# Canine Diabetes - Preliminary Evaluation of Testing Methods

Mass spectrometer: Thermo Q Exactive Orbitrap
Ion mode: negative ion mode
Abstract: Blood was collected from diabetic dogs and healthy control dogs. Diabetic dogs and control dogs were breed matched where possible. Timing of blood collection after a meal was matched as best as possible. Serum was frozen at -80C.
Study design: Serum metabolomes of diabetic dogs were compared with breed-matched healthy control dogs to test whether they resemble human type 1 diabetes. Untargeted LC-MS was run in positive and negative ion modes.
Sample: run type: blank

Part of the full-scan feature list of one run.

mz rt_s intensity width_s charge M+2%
100.9879 218 1.6e5 22 - -
195.8109 218 2.9e4 2 - -
316.9474 219 2.7e4 2 - -
170.9216 219 2.8e4 1 - -
180.8810 221 2.5e4 5 - -
440.8856 221 3.0e4 3 - -
310.9175 221 2.6e4 6 - -
89.0749 222 1.2e5 4 - -
118.9922 222 3.1e4 11 - -
94.9803 223 3.1e4 6 - -
298.8707 223 2.6e4 2 - -
230.9556 224 2.8e4 7 - -
207.0508 225 2.5e4 8 - -
226.9277 225 3.0e4 12 - -
244.9286 225 2.8e4 4 - -
242.9065 226 3.1e4 2 - -
196.9409 226 2.9e4 2 - -
144.9916 227 2.6e4 3 - -
320.8860 228 3.1e4 2 - -
197.8079 228 3.9e4 5 - -
116.0353 229 2.4e4 1 - -
88.9006 230 1.2e5 2 - -
89.0749 231 1.2e5 3 - -
115.0401 231 3.0e4 3 - -
88.8987 231 1.1e5 4 - -
89.0770 231 7.7e4 2 - -
112.0039 232 2.6e4 4 - -
440.8854 233 3.3e4 9 - -
244.9282 233 2.9e4 2 - -
229.9158 234 2.8e4 1 - -
149.0091 234 2.5e4 1 - -
78.9585 234 2.4e4 5 - -
92.0066 235 1.6e5 6 - -
89.0767 235 5.5e4 1 - -
195.8111 235 3.0e4 2 - -
226.9278 235 2.7e4 3 - -
270.9942 235 2.5e4 4 - -
260.8975 237 2.8e4 10 - -
157.9787 237 4.7e4 32 - -
310.9175 237 2.7e4 9 - -
